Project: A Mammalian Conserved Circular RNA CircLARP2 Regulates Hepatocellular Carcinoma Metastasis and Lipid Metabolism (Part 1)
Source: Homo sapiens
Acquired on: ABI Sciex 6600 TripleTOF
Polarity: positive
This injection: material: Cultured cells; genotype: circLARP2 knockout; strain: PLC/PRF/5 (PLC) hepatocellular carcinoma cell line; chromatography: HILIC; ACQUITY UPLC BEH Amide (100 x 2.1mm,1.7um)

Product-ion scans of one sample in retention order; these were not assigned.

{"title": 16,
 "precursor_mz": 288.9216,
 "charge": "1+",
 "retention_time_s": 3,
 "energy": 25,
 "peak_list": [[90.9769, 1000], [220.9341, 602]]}

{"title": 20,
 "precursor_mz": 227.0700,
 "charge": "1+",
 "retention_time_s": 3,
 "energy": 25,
 "peak_list": [[84.9601, 511], [90.9770, 1000], [102.9704, 88], [120.9807, 25], [125.0962, 25], [125.9862, 262], [143.9966, 406], [145.0172, 31], [158.9639, 172], [162.0070, 63], [163.0024, 23], [163.0276, 115], [167.0125, 95], [181.0382, 25], [186.0432, 55], [191.1066, 27]]}

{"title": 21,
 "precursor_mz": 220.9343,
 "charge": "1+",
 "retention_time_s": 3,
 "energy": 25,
 "peak_list": [[90.9769, 1000]]}

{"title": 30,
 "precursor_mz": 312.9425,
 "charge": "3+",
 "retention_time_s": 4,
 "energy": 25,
 "peak_list": [[81.0702, 44], [83.0857, 42], [85.1014, 36], [90.9770, 95], [95.0856, 49], [97.1015, 32], [109.1010, 51], [164.9207, 48], [202.8955, 35], [217.1943, 31], [220.9051, 47], [230.8897, 131], [235.2055, 45], [248.9001, 1000], [253.2167, 34], [257.2477, 33], [266.9104, 650], [271.2257, 258], [271.9157, 178], [289.9266, 79], [290.9464, 57], [308.9581, 30]]}

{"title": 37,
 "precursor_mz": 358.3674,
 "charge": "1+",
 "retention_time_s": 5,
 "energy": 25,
 "peak_list": [[80.9478, 12], [82.9453, 9], [90.9768, 62], [108.8597, 8], [116.0528, 8], [152.9463, 15], [168.9632, 20], [170.9570, 15], [184.8900, 9], [220.9339, 24], [221.9376, 11], [289.9271, 9], [298.8780, 62], [301.8132, 8], [316.8886, 15], [339.9046, 11], [340.3564, 8], [358.3674, 1000]]}

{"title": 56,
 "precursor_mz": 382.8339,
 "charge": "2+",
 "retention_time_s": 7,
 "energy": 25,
 "peak_list": [[80.9482, 70], [81.0704, 42], [88.6679, 26], [90.9770, 158], [97.7806, 28], [109.1011, 28], [146.6173, 31], [179.3632, 27], [184.8889, 120], [188.2222, 34], [236.9071, 37], [246.8600, 163], [246.9457, 58], [264.8691, 147], [294.8738, 36], [298.4794, 27], [314.8460, 1000], [332.8588, 26], [336.8970, 45], [355.8784, 31], [360.0263, 34], [431.2318, 30]]}

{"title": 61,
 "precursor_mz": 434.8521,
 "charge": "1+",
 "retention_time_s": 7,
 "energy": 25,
 "peak_list": [[80.9482, 199], [90.9770, 854], [107.9664, 63], [155.0703, 76], [158.9636, 70], [163.1321, 76], [184.8874, 101], [220.0702, 49], [220.9342, 1000], [252.9050, 55], [288.9215, 535]]}

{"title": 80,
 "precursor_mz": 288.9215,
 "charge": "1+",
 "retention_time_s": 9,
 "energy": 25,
 "peak_list": [[90.9769, 1000], [220.9340, 588]]}

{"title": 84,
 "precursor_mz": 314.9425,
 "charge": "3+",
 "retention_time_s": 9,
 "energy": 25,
 "peak_list": [[80.9482, 121], [90.9769, 243], [139.1115, 142], [184.8889, 542], [185.1163, 72], [203.1274, 719], [206.9094, 50], [222.9045, 54], [224.9207, 82], [232.8909, 116], [246.8588, 657], [246.9459, 92], [250.9004, 815], [259.1899, 435], [264.8690, 680], [268.9112, 1000], [273.9160, 140], [280.2351, 187], [286.9221, 81], [287.8854, 129], [291.9284, 113], [298.2448, 238]]}

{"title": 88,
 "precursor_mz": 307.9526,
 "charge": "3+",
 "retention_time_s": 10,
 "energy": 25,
 "peak_list": [[88.1126, 124], [90.9768, 894], [107.9670, 152], [165.2758, 121], [184.8872, 128], [202.8949, 354], [220.9053, 952], [225.9118, 219], [226.8925, 447], [238.9155, 230], [242.9092, 139], [243.9211, 1000], [244.9029, 300], [262.8880, 262], [266.9294, 327], [267.9176, 166], [273.1346, 119], [284.9370, 402], [285.0073, 201], [290.1804, 126], [301.8499, 190], [317.2948, 118]]}

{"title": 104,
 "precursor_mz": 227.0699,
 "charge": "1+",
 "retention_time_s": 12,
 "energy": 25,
 "peak_list": [[84.9601, 325], [90.9769, 1000], [102.9704, 60], [125.9861, 145], [143.9966, 245], [158.9638, 175], [162.0070, 34], [163.0274, 74], [167.0126, 53], [186.0433, 37], [191.1063, 22]]}

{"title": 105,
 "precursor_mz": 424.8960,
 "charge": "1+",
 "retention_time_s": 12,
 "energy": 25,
 "peak_list": [[80.9482, 25], [90.9770, 566], [96.9221, 43], [102.1276, 31], [158.9639, 34], [164.9208, 34], [220.9341, 1000], [226.9518, 38], [239.1491, 21], [288.9213, 754], [301.8497, 33], [328.8629, 43], [356.8484, 48], [374.8586, 40], [378.8389, 23]]}

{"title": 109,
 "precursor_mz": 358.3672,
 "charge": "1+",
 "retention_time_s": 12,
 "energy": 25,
 "peak_list": [[80.9480, 17], [82.9450, 11], [90.9768, 55], [107.9671, 10], [146.9119, 8], [152.9457, 10], [161.0181, 12], [168.9629, 17], [170.9572, 10], [197.9761, 7], [220.9340, 21], [221.9372, 18], [248.9003, 11], [289.9228, 17], [290.9207, 9], [298.8781, 64], [298.9147, 14], [334.3043, 7], [340.3546, 11], [343.2612, 8], [358.3674, 1000]]}

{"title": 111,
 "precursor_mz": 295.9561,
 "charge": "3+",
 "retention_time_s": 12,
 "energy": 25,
 "peak_list": [[80.9483, 78], [90.9769, 1000], [107.9669, 44], [168.9632, 46], [228.0370, 74], [278.2180, 68], [279.2316, 54], [295.9563, 24]]}

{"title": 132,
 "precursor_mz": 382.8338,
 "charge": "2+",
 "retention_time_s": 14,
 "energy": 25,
 "peak_list": [[80.9482, 105], [81.0701, 63], [83.9363, 28], [90.9770, 100], [95.0856, 30], [109.1014, 34], [132.9882, 28], [178.9576, 41], [184.8886, 215], [246.8587, 236], [246.9449, 74], [256.9067, 38], [264.8696, 204], [294.8757, 32], [314.8456, 1000], [360.0283, 41], [371.4581, 28], [371.5273, 30], [475.9042, 30], [481.6181, 29]]}

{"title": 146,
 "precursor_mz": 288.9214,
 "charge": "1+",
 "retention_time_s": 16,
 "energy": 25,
 "peak_list": [[90.9769, 1000], [220.9340, 597]]}

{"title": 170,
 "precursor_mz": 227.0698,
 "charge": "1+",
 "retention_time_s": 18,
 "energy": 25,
 "peak_list": [[84.9601, 279], [90.9769, 1000], [102.9705, 48], [125.9862, 145], [143.9966, 214], [158.9638, 161], [162.0070, 31], [163.0274, 72], [167.0128, 42], [186.0433, 27]]}

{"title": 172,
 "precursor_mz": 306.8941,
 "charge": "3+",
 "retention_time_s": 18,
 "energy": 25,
 "peak_list": [[82.0220, 20], [85.0654, 20], [88.1125, 37], [90.9770, 1000], [107.9673, 23], [158.9634, 103], [164.9202, 28], [216.0130, 34], [216.8982, 92], [238.9071, 241], [242.8903, 26], [246.8603, 53], [260.8886, 72], [264.8699, 39], [266.8941, 51], [289.1794, 88], [313.5291, 25]]}

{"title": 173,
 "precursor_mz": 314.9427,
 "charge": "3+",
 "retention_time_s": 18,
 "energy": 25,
 "peak_list": [[80.9482, 212], [90.9769, 403], [121.1006, 97], [139.1114, 259], [164.9202, 77], [184.8886, 677], [185.1164, 150], [203.1275, 1000], [224.9220, 79], [232.8906, 116], [246.8590, 715], [246.9454, 146], [250.9001, 799], [259.1904, 558], [264.8696, 827], [268.9106, 995], [273.9172, 139], [280.2352, 304], [287.8862, 202], [291.9248, 90], [292.9480, 80], [298.2452, 283]]}

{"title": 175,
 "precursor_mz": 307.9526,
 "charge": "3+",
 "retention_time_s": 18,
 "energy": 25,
 "peak_list": [[80.9487, 106], [84.9897, 96], [90.9770, 1000], [132.0391, 93], [202.8960, 205], [217.7000, 94], [218.8967, 119], [220.9056, 618], [226.8929, 438], [238.9185, 106], [242.9084, 94], [243.9234, 366], [244.9047, 249], [258.8949, 150], [262.8896, 139], [266.9305, 340], [284.9398, 386], [285.0120, 123], [290.1806, 131], [325.8750, 101], [516.0739, 94], [891.2964, 93]]}

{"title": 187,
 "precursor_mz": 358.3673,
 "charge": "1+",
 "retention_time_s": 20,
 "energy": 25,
 "peak_list": [[80.9479, 16], [83.9107, 7], [90.9769, 69], [106.0857, 8], [107.9669, 9], [161.0184, 14], [164.9212, 15], [168.9632, 22], [184.8888, 10], [220.9337, 26], [221.9373, 19], [229.2317, 8], [244.8697, 8], [248.8995, 8], [248.9445, 11], [289.9262, 14], [290.0073, 8], [298.8769, 49], [298.9156, 11], [358.3672, 1000]]}

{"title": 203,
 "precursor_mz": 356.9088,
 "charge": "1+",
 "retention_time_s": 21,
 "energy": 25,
 "peak_list": [[90.9769, 595], [158.9637, 43], [220.9340, 1000], [226.9516, 31], [288.9212, 410], [328.8621, 30]]}

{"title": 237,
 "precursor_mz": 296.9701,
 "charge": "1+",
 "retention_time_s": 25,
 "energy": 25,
 "peak_list": [[80.9482, 73], [81.0704, 43], [90.9769, 99], [95.0857, 61], [98.9192, 37], [100.0756, 44], [109.1013, 38], [121.1010, 46], [169.1581, 39], [183.1741, 36], [204.9335, 47], [214.9169, 186], [232.9277, 1000], [243.2105, 42], [250.9382, 599], [251.2346, 43], [255.9435, 153], [256.2632, 113], [261.2211, 74], [273.9531, 67], [274.9731, 49], [279.2313, 326]]}

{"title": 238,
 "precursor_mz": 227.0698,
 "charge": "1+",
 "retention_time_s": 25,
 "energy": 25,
 "peak_list": [[84.9600, 257], [90.9769, 1000], [102.9705, 45], [125.9861, 126], [143.9966, 203], [158.9637, 175], [162.0076, 35], [163.0274, 62], [167.0126, 41], [186.0431, 24], [191.1061, 23]]}

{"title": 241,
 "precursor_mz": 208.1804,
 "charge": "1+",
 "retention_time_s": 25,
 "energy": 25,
 "peak_list": [[84.9600, 1000], [102.9705, 161], [120.9809, 57], [125.9861, 479], [139.1228, 63], [143.9965, 752], [149.0229, 26], [162.0071, 94], [163.0271, 24], [165.1378, 27], [167.0125, 160], [186.0434, 68], [190.0855, 21], [190.1213, 30], [208.1814, 615]]}

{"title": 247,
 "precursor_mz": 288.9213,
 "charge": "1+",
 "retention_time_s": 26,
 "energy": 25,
 "peak_list": [[90.9769, 1000], [220.9340, 542]]}

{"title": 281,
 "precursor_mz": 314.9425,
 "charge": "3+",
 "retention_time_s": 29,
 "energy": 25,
 "peak_list": [[80.9481, 143], [90.9771, 245], [121.1009, 86], [139.1115, 145], [184.8885, 374], [185.1174, 140], [203.1275, 845], [206.9100, 64], [216.8481, 66], [224.9207, 90], [232.8905, 138], [246.8587, 503], [246.9440, 102], [250.9003, 676], [259.1888, 486], [264.8694, 447], [268.9109, 1000], [273.9170, 129], [280.2339, 215], [287.8859, 115], [291.9270, 134], [298.2458, 150]]}

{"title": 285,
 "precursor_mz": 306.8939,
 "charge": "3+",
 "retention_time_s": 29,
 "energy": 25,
 "peak_list": [[90.9769, 1000], [158.9636, 96], [164.9193, 26], [177.0607, 20], [216.8997, 70], [238.9066, 202], [246.8596, 21], [260.8861, 75], [264.8702, 45], [266.8920, 33], [271.1700, 21], [289.1461, 22], [289.1801, 84], [289.2529, 24], [829.7026, 20]]}

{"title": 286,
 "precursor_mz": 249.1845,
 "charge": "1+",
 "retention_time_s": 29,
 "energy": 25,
 "peak_list": [[81.0702, 95], [90.9769, 94], [93.0705, 119], [95.0858, 187], [109.1012, 141], [119.0850, 119], [121.1008, 135], [123.0804, 90], [135.1164, 116], [137.0591, 109], [147.1163, 89], [149.1314, 94], [161.0951, 105], [180.8944, 131], [189.1643, 134], [203.1787, 117], [213.1635, 142], [231.1383, 171], [231.1739, 205], [231.2104, 152], [238.8986, 145], [249.1873, 1000]]}

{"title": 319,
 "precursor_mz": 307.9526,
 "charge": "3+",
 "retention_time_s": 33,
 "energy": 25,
 "peak_list": [[76.0555, 125], [90.9768, 1000], [140.0214, 104], [158.9650, 110], [202.8950, 227], [220.9061, 526], [225.9110, 178], [226.8929, 404], [238.9160, 139], [239.9073, 113], [242.9102, 128], [243.9217, 759], [244.9031, 410], [258.8931, 138], [266.9277, 398], [267.9196, 158], [273.1323, 114], [284.9367, 356], [285.0087, 136], [290.1783, 149], [290.2117, 205], [620.7581, 133]]}

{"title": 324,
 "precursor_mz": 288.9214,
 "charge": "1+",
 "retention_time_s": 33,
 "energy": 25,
 "peak_list": [[90.9769, 1000], [220.9340, 604]]}

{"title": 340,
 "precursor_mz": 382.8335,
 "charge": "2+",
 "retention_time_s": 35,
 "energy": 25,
 "peak_list": [[76.4557, 45], [78.0513, 43], [80.9484, 217], [81.0702, 90], [90.9768, 138], [95.0857, 50], [109.1009, 53], [145.3821, 48], [184.8890, 119], [246.8590, 286], [246.9451, 93], [247.2397, 47], [264.8704, 208], [269.1479, 45], [314.8458, 1000], [332.8605, 46], [360.0277, 72], [382.8356, 47], [406.1290, 46]]}

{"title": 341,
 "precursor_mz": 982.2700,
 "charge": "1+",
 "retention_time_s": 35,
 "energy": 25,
 "peak_list": [[90.9770, 518], [208.9402, 261], [239.0960, 341], [255.0327, 189], [259.1386, 197], [299.0592, 1000], [355.0687, 411], [359.0270, 610], [361.0247, 242], [440.4744, 229], [453.3776, 278], [552.3610, 227]]}

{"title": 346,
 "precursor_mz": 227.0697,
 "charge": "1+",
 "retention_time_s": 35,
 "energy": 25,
 "peak_list": [[84.9601, 305], [90.9769, 1000], [102.9704, 53], [125.0964, 23], [125.9861, 157], [143.9965, 237], [145.0172, 21], [158.9638, 173], [162.0072, 37], [163.0274, 70], [167.0128, 46], [186.0431, 31]]}

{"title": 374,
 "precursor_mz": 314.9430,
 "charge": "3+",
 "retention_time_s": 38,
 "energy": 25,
 "peak_list": [[80.9484, 116], [90.9770, 232], [139.1114, 161], [164.9204, 78], [184.8887, 291], [185.1165, 125], [203.1272, 706], [215.3322, 88], [224.9212, 74], [232.8908, 115], [246.8586, 298], [246.9454, 121], [250.9004, 840], [259.1894, 412], [264.8693, 334], [268.9107, 1000], [273.9170, 133], [280.2344, 158], [287.8860, 80], [291.9269, 146], [298.2465, 220], [310.9576, 68]]}

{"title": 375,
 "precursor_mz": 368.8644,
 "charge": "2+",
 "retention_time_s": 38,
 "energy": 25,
 "peak_list": [[84.6266, 31], [85.7484, 27], [90.9769, 935], [95.0859, 32], [102.1275, 31], [102.6548, 34], [109.1015, 34], [123.1161, 32], [126.7297, 30], [133.6920, 34], [164.9207, 40], [216.7790, 36], [220.9340, 1000], [232.9073, 94], [308.8922, 34], [327.0779, 62], [345.9784, 34]]}

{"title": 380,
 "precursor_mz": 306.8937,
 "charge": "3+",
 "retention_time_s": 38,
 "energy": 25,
 "peak_list": [[80.9484, 21], [90.9769, 1000], [158.9638, 96], [216.8990, 85], [238.9066, 211], [246.8584, 36], [260.8889, 98], [264.8695, 25], [266.8926, 37], [271.1692, 24], [289.1771, 75]]}

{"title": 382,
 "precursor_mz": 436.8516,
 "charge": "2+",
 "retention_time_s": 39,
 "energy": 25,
 "peak_list": [[80.9485, 39], [82.9453, 57], [90.9770, 458], [93.5768, 30], [96.4479, 31], [116.9707, 31], [176.4268, 37], [220.9341, 1000], [232.9066, 41], [282.8201, 32], [288.9216, 822], [299.4699, 41], [300.8914, 44], [327.9027, 37], [368.8217, 41], [554.1624, 36], [654.3351, 36], [714.2520, 36], [869.8148, 37]]}

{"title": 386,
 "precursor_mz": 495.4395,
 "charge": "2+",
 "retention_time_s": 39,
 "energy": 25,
 "peak_list": [[80.9481, 40], [81.0704, 52], [83.0862, 56], [85.1018, 75], [90.9771, 93], [95.0861, 123], [97.1014, 51], [98.1398, 36], [100.5818, 39], [109.1014, 117], [135.6911, 37], [139.8638, 38], [165.1639, 38], [183.1739, 109], [211.2057, 44], [217.9176, 49], [262.9213, 39], [383.1410, 182], [439.2023, 369], [495.4404, 1000], [584.9686, 38], [844.9959, 38]]}

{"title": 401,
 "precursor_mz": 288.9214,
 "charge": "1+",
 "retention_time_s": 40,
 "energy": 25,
 "peak_list": [[90.9769, 1000], [220.9341, 619], [288.9215, 23]]}

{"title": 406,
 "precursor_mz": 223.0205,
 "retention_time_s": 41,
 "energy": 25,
 "peak_list": [[81.0698, 370], [85.0649, 288], [90.9764, 498], [95.0851, 513], [97.0074, 329], [99.0804, 330], [107.0853, 288], [109.1008, 392], [121.1007, 565], [123.0798, 266], [135.1164, 311], [147.1159, 303], [155.1418, 362], [163.1468, 385], [164.9196, 436], [177.1263, 276], [177.1623, 255], [182.9020, 272], [187.1477, 856], [200.9717, 751], [205.1214, 314], [205.1574, 1000]]}

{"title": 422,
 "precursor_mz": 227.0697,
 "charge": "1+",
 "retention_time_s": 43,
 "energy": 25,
 "peak_list": [[84.9601, 294], [90.9769, 1000], [102.9706, 45], [125.0962, 28], [125.9862, 149], [143.9966, 253], [158.9639, 156], [162.0077, 30], [163.0272, 64], [167.0124, 55], [186.0429, 30], [191.1051, 25]]}

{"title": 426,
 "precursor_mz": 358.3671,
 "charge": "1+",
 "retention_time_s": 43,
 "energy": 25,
 "peak_list": [[80.9480, 12], [90.9185, 9], [90.9769, 74], [91.0569, 9], [95.9750, 10], [161.0184, 11], [162.1708, 9], [165.9060, 9], [168.9634, 28], [214.8300, 17], [220.9349, 39], [221.9376, 24], [279.8929, 9], [283.7741, 9], [290.0064, 14], [290.9779, 12], [298.8763, 54], [298.9141, 10], [301.8504, 11], [339.9023, 16], [340.3571, 11], [358.3676, 1000]]}

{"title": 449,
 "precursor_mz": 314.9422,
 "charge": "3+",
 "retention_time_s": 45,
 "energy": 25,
 "peak_list": [[80.9482, 772], [82.9453, 148], [109.1011, 75], [121.1011, 129], [139.1119, 188], [167.1064, 70], [184.8888, 129], [185.1170, 136], [203.1275, 1000], [215.7621, 83], [224.9200, 110], [232.8902, 118], [246.8591, 166], [250.8999, 636], [256.9792, 222], [259.1901, 557], [264.8694, 122], [268.9107, 929], [273.9186, 104], [280.2336, 308], [291.9256, 116], [298.2459, 330]]}

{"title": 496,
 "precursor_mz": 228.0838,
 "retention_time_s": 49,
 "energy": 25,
 "peak_list": [[77.9691, 53], [90.9770, 659], [91.9803, 307], [92.9810, 52], [95.0859, 55], [96.0559, 1000], [109.1014, 53], [110.0712, 60], [114.0658, 59], [133.0493, 54], [156.0765, 235], [158.9641, 91], [159.9671, 151], [160.0343, 576], [169.9856, 327], [175.1481, 103], [182.0925, 178], [184.1331, 45], [193.1585, 82], [210.0873, 65], [210.1496, 59], [211.1885, 73]]}

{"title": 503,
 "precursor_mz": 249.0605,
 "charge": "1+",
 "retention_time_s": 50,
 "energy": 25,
 "peak_list": [[112.8957, 5], [117.9876, 9], [118.0863, 19], [136.0479, 6], [249.0604, 1000]]}

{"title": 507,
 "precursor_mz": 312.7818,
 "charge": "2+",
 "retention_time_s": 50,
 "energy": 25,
 "peak_list": [[80.9482, 225], [81.0700, 30], [83.0858, 31], [85.1014, 29], [95.0856, 40], [108.9489, 20], [109.1012, 30], [134.0184, 21], [160.0341, 671], [162.0499, 60], [176.0401, 368], [176.0653, 593], [176.9357, 21], [177.0411, 36], [177.0689, 1000], [181.0092, 125], [196.8651, 64], [239.2368, 23], [245.0819, 113], [253.2153, 25], [257.2469, 24], [271.2259, 70]]}

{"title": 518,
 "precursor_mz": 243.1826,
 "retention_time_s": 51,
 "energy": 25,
 "peak_list": [[90.9770, 26], [102.0915, 132], [106.9507, 1000], [123.1168, 50], [174.9378, 98], [175.0337, 76], [176.0400, 103], [176.0654, 431], [226.0681, 90], [243.1815, 152]]}

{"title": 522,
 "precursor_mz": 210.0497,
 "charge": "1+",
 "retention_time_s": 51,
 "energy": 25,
 "peak_list": [[106.0865, 20], [146.0186, 19], [210.0496, 1000]]}

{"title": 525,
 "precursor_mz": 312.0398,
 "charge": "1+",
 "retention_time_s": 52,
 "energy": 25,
 "peak_list": [[176.0415, 40], [176.0654, 1000], [244.0792, 24]]}

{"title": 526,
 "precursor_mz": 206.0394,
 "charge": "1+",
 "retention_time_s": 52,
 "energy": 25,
 "peak_list": [[80.9482, 28], [85.0287, 17], [145.0840, 20], [146.0600, 31], [147.0637, 99], [160.0950, 19], [174.0135, 111], [188.0292, 29], [188.0702, 24], [189.0735, 625], [206.0395, 1000]]}

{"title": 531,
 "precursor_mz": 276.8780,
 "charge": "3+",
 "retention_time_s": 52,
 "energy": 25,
 "peak_list": [[80.9483, 598], [82.9453, 553], [86.0967, 413], [95.0859, 226], [104.0530, 383], [107.0853, 230], [121.1008, 243], [122.9244, 258], [124.9226, 608], [133.1008, 252], [135.1167, 293], [137.0594, 303], [150.9768, 235], [164.0738, 678], [205.9853, 1000], [208.8903, 236], [217.0501, 366], [231.1116, 212], [236.0301, 457], [241.1947, 316], [259.1728, 233], [259.2056, 581]]}

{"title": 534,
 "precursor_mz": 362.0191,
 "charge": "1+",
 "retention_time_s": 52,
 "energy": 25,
 "peak_list": [[90.9770, 50], [158.9637, 61], [210.0501, 45], [226.0220, 349], [226.0435, 1000], [248.0266, 28]]}

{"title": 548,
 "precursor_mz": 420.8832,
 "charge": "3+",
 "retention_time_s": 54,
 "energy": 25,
 "peak_list": [[80.9483, 201], [90.9770, 197], [104.1067, 68], [158.9636, 351], [164.0282, 58], [176.0650, 69], [194.1144, 45], [203.1379, 50], [210.0489, 188], [216.8992, 63], [216.9222, 1000], [226.0224, 67], [226.9509, 714], [227.0255, 49], [250.0641, 48], [250.1777, 84], [269.0374, 46], [280.0598, 59], [280.0916, 705], [288.6906, 43], [295.6391, 48], [1125.6465, 46]]}

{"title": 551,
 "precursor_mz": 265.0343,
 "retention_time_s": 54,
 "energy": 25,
 "peak_list": [[122.0712, 1000], [144.0475, 266], [265.0341, 125]]}

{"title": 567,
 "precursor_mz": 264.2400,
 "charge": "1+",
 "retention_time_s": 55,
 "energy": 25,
 "peak_list": [[100.0757, 21], [112.8958, 45], [122.0712, 1000], [144.0476, 263], [200.2003, 34], [201.2042, 23], [202.2068, 69], [264.2425, 808]]}

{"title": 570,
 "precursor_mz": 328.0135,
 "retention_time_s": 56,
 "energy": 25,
 "peak_list": [[89.0601, 32], [133.0865, 25], [176.0650, 65], [191.9829, 31], [192.0158, 71], [192.0394, 1000], [275.2003, 25], [310.2174, 33], [311.2026, 68]]}

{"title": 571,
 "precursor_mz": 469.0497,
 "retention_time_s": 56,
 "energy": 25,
 "peak_list": [[102.0917, 61], [112.8958, 1000], [122.9237, 179], [164.0287, 124], [168.1364, 94], [176.0642, 68], [180.0020, 222], [195.9765, 58], [215.2355, 105], [248.0267, 119], [248.8691, 144], [249.0591, 149], [264.8430, 179], [265.0342, 534], [299.2021, 82]]}

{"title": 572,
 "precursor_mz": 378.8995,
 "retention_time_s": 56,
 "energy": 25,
 "peak_list": [[90.9771, 42], [106.9507, 1000], [158.9634, 91], [174.9378, 533], [176.0403, 41], [176.0655, 50], [180.0031, 69], [192.0146, 58], [204.0061, 79], [226.0232, 126], [226.0452, 89], [238.0272, 44], [242.9248, 218], [242.9991, 114], [243.0232, 63], [249.0597, 57], [272.2582, 199], [273.2610, 322], [294.9053, 41], [316.2846, 92], [317.2887, 189], [373.8845, 40]]}

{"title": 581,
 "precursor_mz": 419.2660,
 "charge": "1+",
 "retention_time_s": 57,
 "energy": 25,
 "peak_list": [[80.0161, 12], [85.1013, 95], [112.8959, 24], [114.8933, 36], [149.0234, 153], [164.0291, 120], [177.0887, 22], [180.0027, 33], [207.0984, 34], [209.9971, 29], [210.0165, 23], [210.0490, 67], [246.0924, 13], [283.0079, 18], [301.8492, 18], [312.7162, 27], [351.0924, 21], [419.2670, 1000]]}
